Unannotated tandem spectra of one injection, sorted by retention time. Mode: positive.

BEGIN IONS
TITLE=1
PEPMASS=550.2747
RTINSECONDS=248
230.113 999
215.136 249
359.151 235
229.123 233
229.157 209
365.200 179
211.145 173
529.270 159
337.215 153
273.164 149
361.160 143
440.238 143
213.076 141
245.109 141
325.183 141
326.162 137
360.157 137
279.184 133
497.272 125
526.968 125
239.164 123
420.227 121
456.261 117
218.012 115
319.161 115
153.091 113
206.134 113
339.249 113
END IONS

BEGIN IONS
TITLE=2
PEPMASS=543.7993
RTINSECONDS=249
229.151 999
207.115 596
116.070 488
392.159 253
376.217 237
261.132 228
245.111 210
283.092 196
230.153 193
296.102 182
208.111 175
337.211 170
244.097 163
455.239 163
242.159 157
218.096 154
429.193 152
375.185 147
191.110 143
263.127 143
285.169 143
312.143 143
326.213 143
394.226 143
243.096 138
309.168 138
244.125 136
283.109 136
END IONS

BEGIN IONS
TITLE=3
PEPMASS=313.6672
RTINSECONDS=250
273.130 999
116.069 340
178.061 327
277.226 322
301.130 287
295.225 216
200.154 201
278.222 158
183.144 147
116.042 145
212.147 128
274.129 123
206.048 110
273.070 108
207.053 106
182.047 100
195.137 100
231.144 100
161.050 99
255.126 99
197.088 97
271.116 93
302.105 93
213.071 91
226.093 91
199.118 89
160.046 87
272.103 87
END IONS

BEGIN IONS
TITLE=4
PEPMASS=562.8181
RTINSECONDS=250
344.177 999
199.143 613
116.071 441
209.087 360
456.263 344
229.159 339
171.146 334
455.260 334
227.107 295
217.134 250
199.104 237
233.137 216
342.185 216
245.127 211
189.115 203
193.086 203
201.072 201
337.171 198
167.118 196
118.083 190
244.092 188
343.191 172
217.098 167
327.207 164
229.123 159
277.119 159
219.117 151
230.190 151
END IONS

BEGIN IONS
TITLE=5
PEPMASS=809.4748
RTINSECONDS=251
473.274 999
474.277 354
360.186 269
245.128 196
342.182 164
312.193 142
197.127 112
473.193 110
344.189 106
475.277 106
540.367 101
279.173 98
751.413 98
377.231 92
263.145 89
280.165 89
572.345 89
537.295 87
638.312 87
638.344 87
605.255 83
376.231 80
284.191 79
308.199 79
294.154 73
167.114 71
199.109 71
273.123 71
END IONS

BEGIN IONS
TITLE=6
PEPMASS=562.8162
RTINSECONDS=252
344.179 999
199.141 859
171.152 540
342.171 434
118.083 428
245.128 421
230.111 400
326.172 400
455.294 371
455.256 368
120.078 337
229.152 331
244.120 309
229.142 281
472.242 256
199.105 247
456.271 240
427.275 225
543.266 225
133.112 222
181.098 209
345.182 209
159.087 203
235.111 203
443.236 203
217.135 200
361.193 197
166.059 194
END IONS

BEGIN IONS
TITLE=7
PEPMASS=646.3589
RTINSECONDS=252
360.188 999
229.154 400
263.133 384
646.358 205
230.112 178
361.185 158
348.183 146
259.180 141
116.063 140
316.181 134
397.212 134
344.184 120
287.181 119
231.087 111
140.028 102
344.145 99
212.153 96
239.183 95
295.335 95
136.077 92
518.243 90
177.117 89
644.362 89
229.117 87
340.106 87
127.059 86
198.129 86
278.152 86
END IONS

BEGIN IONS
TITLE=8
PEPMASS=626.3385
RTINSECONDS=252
229.152 999
273.136 339
230.156 244
326.209 223
230.107 203
286.178 202
398.170 194
511.261 176
235.122 173
183.149 150
245.133 147
301.122 145
147.119 139
211.140 128
302.133 123
171.155 119
344.183 116
360.192 115
189.040 113
624.330 111
245.115 110
263.136 107
282.132 107
231.109 105
224.090 103
244.137 103
328.150 102
308.149 100
END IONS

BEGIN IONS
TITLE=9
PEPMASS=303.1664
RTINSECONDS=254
205.094 999
188.070 560
257.159 505
159.092 254
159.073 196
157.130 177
187.118 177
283.053 177
204.076 169
287.133 156
109.098 148
136.083 140
261.032 137
187.087 124
173.100 116
206.102 116
132.060 114
258.165 114
186.109 106
256.075 103
285.150 100
223.172 98
245.124 92
218.085 85
END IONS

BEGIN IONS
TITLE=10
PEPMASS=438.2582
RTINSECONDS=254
116.072 999
229.151 318
324.244 272
211.113 268
294.113 251
184.038 240
325.227 240
223.119 236
210.108 233
319.145 226
222.160 205
116.044 201
189.064 198
273.068 191
184.130 184
295.209 184
187.096 180
170.058 176
324.217 176
207.135 169
308.094 169
326.117 169
307.102 166
427.265 162
110.078 159
183.145 152
279.162 152
280.128 152
END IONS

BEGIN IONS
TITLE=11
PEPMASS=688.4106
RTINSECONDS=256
440.243 999
244.128 909
249.160 695
229.149 616
230.112 322
441.253 314
326.207 276
205.122 270
193.172 258
264.135 242
245.111 237
439.294 232
361.160 214
688.406 214
250.161 201
212.074 196
120.079 193
248.089 193
197.125 190
185.158 185
427.246 185
312.182 173
250.069 167
437.172 167
171.077 165
207.083 165
359.069 160
441.223 160
END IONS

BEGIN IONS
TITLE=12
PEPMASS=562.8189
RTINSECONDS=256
230.108 999
118.085 637
245.114 614
229.155 596
344.177 519
221.088 508
171.149 444
455.269 421
193.093 398
199.139 347
361.193 298
194.092 290
329.167 270
342.177 270
217.139 262
227.095 231
244.131 216
561.266 203
231.112 200
360.192 193
116.074 185
475.290 182
230.052 180
431.227 180
176.067 175
298.180 175
132.101 172
213.087 170
END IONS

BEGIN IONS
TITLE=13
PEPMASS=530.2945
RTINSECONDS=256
530.287 999
229.153 850
376.218 429
246.136 347
316.138 308
244.131 298
197.112 269
183.154 266
184.150 244
382.163 241
480.272 230
299.173 223
219.130 220
248.096 220
271.140 213
127.083 209
449.186 209
233.129 205
201.127 202
212.148 202
256.134 202
130.065 191
243.090 188
305.103 184
434.216 184
273.034 181
286.082 177
247.118 174
END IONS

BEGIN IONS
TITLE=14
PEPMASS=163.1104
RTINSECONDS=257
163.109 999
138.127 390
139.085 222
96.078 201
107.047 168
145.097 168
END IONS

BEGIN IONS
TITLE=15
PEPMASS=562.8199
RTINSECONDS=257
344.172 999
118.088 747
229.157 744
199.142 506
227.098 441
230.116 431
245.131 420
342.156 351
171.146 289
211.113 258
358.176 251
561.283 231
180.141 227
133.060 217
419.207 217
324.096 214
560.316 214
314.192 210
367.098 210
116.066 207
238.117 207
411.141 207
472.148 207
326.208 203
405.700 203
217.138 196
478.295 196
201.128 193
END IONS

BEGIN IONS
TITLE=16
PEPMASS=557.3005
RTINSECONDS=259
245.110 999
360.189 544
229.155 471
361.190 227
217.124 225
314.178 225
127.086 208
263.136 208
343.186 208
555.232 206
230.115 200
185.076 198
227.098 198
183.097 187
356.148 179
118.089 176
295.157 171
351.194 162
331.156 160
129.063 154
314.045 152
374.137 152
160.104 149
256.107 149
277.121 146
198.087 144
230.153 141
201.133 138
END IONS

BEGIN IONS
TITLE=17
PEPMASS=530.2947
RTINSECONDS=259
229.154 999
366.206 342
229.122 201
243.151 164
230.146 162
259.103 160
207.098 158
215.143 149
245.110 145
359.136 145
231.174 143
183.149 136
116.064 128
386.171 125
186.093 123
156.084 121
222.097 117
314.155 115
527.228 115
132.096 112
244.123 112
331.199 112
321.170 110
441.251 108
188.023 106
245.086 106
509.287 106
256.148 104
END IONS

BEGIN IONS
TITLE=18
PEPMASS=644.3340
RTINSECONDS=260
229.150 999
493.246 325
283.110 294
230.157 262
644.330 259
360.184 224
255.112 190
625.318 150
416.182 144
344.184 136
380.152 135
183.145 118
340.183 112
465.259 110
217.137 102
167.118 98
352.161 93
116.065 92
227.122 91
227.105 88
388.192 88
132.099 83
642.353 83
495.250 82
381.153 80
479.170 80
190.120 76
372.152 76
END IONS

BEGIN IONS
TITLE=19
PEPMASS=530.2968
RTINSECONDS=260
229.152 999
530.294 626
364.176 248
267.144 222
302.160 219
287.137 216
483.160 216
236.079 196
200.070 194
528.214 191
246.135 182
527.254 182
127.081 179
269.088 176
513.251 168
527.784 159
396.191 157
414.096 154
207.106 148
252.139 148
303.157 148
201.078 142
263.135 142
380.159 142
218.134 137
245.054 137
366.220 137
261.146 131
END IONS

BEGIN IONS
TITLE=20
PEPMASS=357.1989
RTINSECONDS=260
229.154 999
275.111 424
247.116 288
183.147 180
86.108 177
271.084 158
325.110 149
229.120 141
228.148 139
352.094 132
212.014 129
344.172 108
213.165 103
230.109 96
183.124 93
183.172 86
245.129 79
357.202 79
204.019 62
248.126 60
276.113 57
338.119 53
269.213 48
END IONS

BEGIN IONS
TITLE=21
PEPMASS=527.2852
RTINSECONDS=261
229.153 999
299.138 867
200.064 500
120.076 213
188.047 208
230.151 202
201.075 190
167.059 186
262.151 171
300.138 171
361.167 155
361.129 153
345.167 134
395.146 134
169.124 130
239.139 130
277.169 124
245.158 122
244.110 116
216.993 111
217.141 109
324.138 109
200.105 105
229.088 103
284.201 103
294.139 101
449.110 101
272.133 99
END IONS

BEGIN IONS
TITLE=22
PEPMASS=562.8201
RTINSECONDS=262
344.176 999
229.153 627
199.138 542
171.148 391
217.137 330
199.106 303
227.102 275
342.165 253
86.103 209
230.156 195
200.073 193
116.066 190
450.246 184
479.244 182
561.233 182
225.060 176
273.135 173
172.157 171
173.090 171
245.122 171
372.170 165
376.192 162
121.082 160
345.161 160
367.162 160
111.051 157
433.220 157
558.318 154
END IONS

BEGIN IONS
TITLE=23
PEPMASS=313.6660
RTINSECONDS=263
116.071 999
273.132 542
301.126 335
183.148 119
206.056 114
211.142 97
188.045 94
302.131 77
274.133 74
205.073 52
86.094 43
231.129 43
87.093 36
134.085 36
217.066 36
301.076 32
183.950 29
117.071 29
218.075 28
184.095 26
116.032 25
203.066 25
276.205 25
175.057 23
278.221 23
202.137 23
299.102 23
192.077 23
END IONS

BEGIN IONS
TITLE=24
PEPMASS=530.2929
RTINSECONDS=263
229.153 999
530.287 894
245.135 349
206.053 338
234.122 287
120.079 261
255.114 254
244.167 251
246.117 247
302.126 247
155.080 236
394.686 236
195.102 222
484.251 193
147.071 189
223.100 182
228.135 182
159.061 167
338.086 167
527.322 167
230.153 164
354.197 164
223.141 160
487.257 160
393.183 149
528.361 149
269.124 145
271.102 145
END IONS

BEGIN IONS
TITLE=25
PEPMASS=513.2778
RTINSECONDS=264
245.108 999
229.154 406
358.213 186
243.127 168
173.132 155
280.146 153
355.199 139
330.222 133
343.188 133
335.181 126
120.082 124
199.104 122
146.083 118
199.136 115
269.130 115
364.131 115
283.113 113
197.126 107
246.122 107
378.171 107
118.088 103
116.070 102
279.148 102
259.150 100
283.082 98
193.104 96
257.178 96
331.081 96
END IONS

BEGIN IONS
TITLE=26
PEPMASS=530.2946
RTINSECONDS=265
229.153 999
528.256 232
230.159 223
528.095 198
302.144 189
466.986 167
199.090 162
201.142 145
155.081 131
187.093 123
326.206 123
335.160 123
210.122 121
253.108 121
211.146 119
215.136 119
281.185 116
527.695 116
484.298 114
247.123 109
313.150 109
129.100 106
132.104 106
212.129 106
436.181 106
89.058 104
428.207 104
294.127 102
END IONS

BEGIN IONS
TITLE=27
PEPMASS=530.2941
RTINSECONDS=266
229.152 999
255.111 272
251.115 215
519.202 215
500.273 206
116.073 197
339.197 191
263.147 173
486.042 173
175.103 170
330.181 157
231.173 154
253.134 151
294.160 148
244.134 145
382.104 145
528.231 145
262.114 142
335.685 142
296.180 139
399.205 139
155.073 136
296.113 136
291.159 130
301.302 127
511.190 127
213.085 124
277.118 118
END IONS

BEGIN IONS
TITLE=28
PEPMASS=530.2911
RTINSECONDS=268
229.154 999
255.107 287
230.152 263
245.113 202
231.178 153
383.277 153
164.927 148
302.146 148
326.206 148
399.195 146
262.041 143
422.174 141
319.096 139
211.130 136
86.090 132
187.090 132
169.091 129
247.100 129
215.112 127
221.151 127
120.080 122
136.076 122
398.074 122
414.656 120
213.141 118
321.141 118
186.123 115
495.183 115
END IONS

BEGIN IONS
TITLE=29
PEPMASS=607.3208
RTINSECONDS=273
230.112 999
231.117 221
365.221 184
183.147 182
344.178 182
227.105 175
334.179 135
375.191 134
84.083 122
472.237 115
155.078 114
164.120 114
229.143 112
337.219 111
214.102 100
428.220 98
371.187 93
223.106 92
229.117 90
501.323 87
595.318 87
221.142 86
360.188 84
425.198 84
549.275 84
211.147 83
268.158 79
261.132 76
END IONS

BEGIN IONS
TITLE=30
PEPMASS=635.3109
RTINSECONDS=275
357.180 999
520.237 457
521.243 390
229.158 256
376.177 192
233.137 160
414.172 152
117.077 150
109.106 127
358.187 122
360.196 122
173.094 115
183.147 110
232.133 110
116.064 108
356.155 108
168.094 106
535.258 106
496.034 101
203.067 99
245.105 99
492.236 99
215.117 98
442.032 96
192.901 94
247.150 91
261.124 91
271.161 91
END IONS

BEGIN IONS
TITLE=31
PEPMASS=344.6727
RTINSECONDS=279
116.070 999
335.145 789
268.067 357
240.072 354
86.094 282
229.156 256
298.859 226
198.149 220
160.988 210
118.071 193
110.077 183
213.075 180
215.128 177
251.139 170
336.116 167
229.134 164
307.094 160
132.088 154
116.038 151
269.078 147
336.158 147
317.151 144
329.194 141
334.973 141
183.149 138
213.163 131
230.120 128
206.063 124
END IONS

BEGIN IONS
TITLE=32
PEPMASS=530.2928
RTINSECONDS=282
530.298 999
229.154 854
230.155 412
284.139 332
283.932 315
318.128 267
181.120 255
111.042 230
161.061 230
256.145 210
244.122 206
528.333 206
230.107 202
495.208 194
229.128 190
147.077 186
235.120 186
376.225 182
528.205 182
183.144 178
360.185 178
389.069 174
353.153 170
229.118 162
235.146 154
307.188 154
253.045 146
231.152 138
END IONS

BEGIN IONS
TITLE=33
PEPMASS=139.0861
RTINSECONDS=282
139.084 999
121.071 276
109.076 142
96.083 116
120.040 94
91.053 92
110.092 86
110.065 75
136.115 73
92.056 54
121.049 37
END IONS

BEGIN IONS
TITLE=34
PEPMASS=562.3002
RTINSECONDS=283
344.182 999
118.085 592
199.139 583
295.169 552
217.126 383
229.156 372
227.102 348
342.173 222
169.142 192
345.188 178
245.126 170
249.172 160
170.120 150
343.190 150
455.245 150
486.241 139
312.183 137
326.171 137
511.284 134
132.100 132
314.173 132
464.280 126
229.100 123
261.117 119
463.761 119
201.116 114
358.203 114
197.121 105
END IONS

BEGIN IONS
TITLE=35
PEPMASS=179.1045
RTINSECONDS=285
179.103 999
120.081 139
120.066 128
172.950 118
150.026 111
154.940 71
150.154 41
END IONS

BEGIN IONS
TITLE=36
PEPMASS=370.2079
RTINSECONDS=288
229.152 999
273.134 308
301.125 218
211.141 134
230.156 132
206.049 86
274.134 77
183.151 76
188.042 47
230.096 34
205.084 32
347.030 30
158.972 28
172.840 27
276.074 27
213.942 26
111.115 26
133.053 26
169.073 25
229.096 25
289.104 24
216.102 23
202.090 23
306.035 22
184.150 22
203.055 22
231.111 22
192.134 21
END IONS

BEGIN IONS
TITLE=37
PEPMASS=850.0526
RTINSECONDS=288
808.001 999
850.060 272
675.983 265
809.000 138
810.000 115
543.966 97
199.100 85
183.141 80
416.928 80
155.116 78
471.946 76
563.961 75
161.021 73
229.127 72
344.179 72
359.935 72
237.121 70
153.013 68
299.900 68
675.154 68
807.620 68
255.077 67
279.103 67
307.103 66
310.206 66
256.963 65
176.963 63
179.907 63
END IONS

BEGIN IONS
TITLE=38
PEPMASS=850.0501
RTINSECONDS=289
808.004 999
850.039 304
809.014 208
320.913 172
807.863 159
676.021 144
675.986 135
808.979 135
235.944 123
807.904 119
734.197 103
649.346 94
511.205 85
490.096 83
451.947 78
471.961 76
319.918 74
584.909 74
790.339 74
230.106 71
245.927 71
243.944 69
297.126 69
673.760 68
831.333 68
158.965 67
299.922 67
252.172 65
END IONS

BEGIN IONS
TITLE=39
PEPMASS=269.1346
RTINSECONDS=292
132.097 999
109.102 936
181.088 825
266.784 714
219.053 666
155.108 523
END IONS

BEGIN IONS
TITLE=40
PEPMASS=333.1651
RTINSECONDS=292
333.162 999
220.127 577
135.114 317
314.128 223
330.103 203
327.010 191
258.980 187
313.154 175
327.091 166
261.228 162
290.982 154
230.065 146
318.040 146
280.221 134
279.220 110
272.153 85
END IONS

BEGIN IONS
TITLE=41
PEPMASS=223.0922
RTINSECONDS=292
177.054 999
149.021 468
173.111 307
223.092 234
164.072 219
159.965 180
177.027 180
END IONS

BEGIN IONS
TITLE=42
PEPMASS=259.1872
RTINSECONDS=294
195.175 999
219.114 816
197.120 799
116.080 721
178.171 617
212.124 608
205.063 582
95.082 565
252.995 556
195.080 478
84.952 400
241.184 382
176.970 339
241.162 287
END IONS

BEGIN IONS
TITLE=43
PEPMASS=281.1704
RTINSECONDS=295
244.094 999
200.118 883
253.052 883
82.029 850
157.124 800
188.077 783
161.103 666
279.088 616
195.234 433
END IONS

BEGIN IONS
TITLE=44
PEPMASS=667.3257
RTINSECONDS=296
292.107 999
264.109 448
293.111 171
265.114 52
213.063 40
167.062 33
212.097 27
667.322 25
266.121 22
294.107 20
END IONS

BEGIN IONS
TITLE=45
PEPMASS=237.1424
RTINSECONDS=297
237.141 999
163.076 126
220.142 126
109.083 114
182.025 100
83.042 98
221.149 24
END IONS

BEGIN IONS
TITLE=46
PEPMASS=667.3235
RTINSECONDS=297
292.108 999
264.108 305
293.121 106
221.098 53
229.150 52
305.671 50
263.139 49
595.140 49
567.278 48
213.065 46
265.109 44
325.188 42
116.042 41
262.101 41
425.202 40
439.166 39
199.073 39
443.218 38
299.072 37
353.120 37
440.257 36
469.073 36
185.069 34
265.089 34
315.178 34
473.273 34
602.261 34
482.175 32
END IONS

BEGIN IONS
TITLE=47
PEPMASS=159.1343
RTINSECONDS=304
89.061 999
101.064 799
133.074 717
106.995 658
97.992 635
139.109 623
142.078 576
90.061 235
END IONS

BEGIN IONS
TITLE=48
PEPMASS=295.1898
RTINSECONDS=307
221.110 999
239.131 744
208.091 496
270.073 427
235.940 379
279.237 379
223.125 358
252.148 358
222.115 351
235.166 331
165.051 324
240.129 324
179.108 317
231.044 289
293.061 276
293.221 200
249.142 158
256.826 138
254.140 83
END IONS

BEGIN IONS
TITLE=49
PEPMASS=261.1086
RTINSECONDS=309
213.956 999
217.062 999
233.138 710
259.153 542
242.129 385
227.119 337
243.183 181
219.106 144
END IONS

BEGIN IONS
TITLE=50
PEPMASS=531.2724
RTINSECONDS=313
119.085 999
531.268 249
263.125 194
133.063 96
120.088 75
397.203 65
307.115 64
411.179 63
398.199 36
129.054 28
111.046 26
135.080 24
243.100 23
412.184 23
END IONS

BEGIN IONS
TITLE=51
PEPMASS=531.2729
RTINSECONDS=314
119.083 999
133.066 248
118.084 176
397.199 166
415.222 144
169.054 114
307.122 107
292.144 106
263.131 90
179.102 88
171.121 83
95.012 82
398.201 80
401.147 80
135.080 75
234.113 70
369.153 67
120.083 62
235.137 62
264.123 61
119.057 59
229.153 58
281.121 58
411.172 58
127.032 56
379.942 54
337.049 51
263.090 50
END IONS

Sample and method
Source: Staphylococcus lugdunensis
MS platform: maXis
Extract: methanol
Setting: healthy human skin isolate
Medium: Tryptic Soy Broth
Material: bacterial culture supernatant extract
Project: Staphylococcus healthy skin isolates
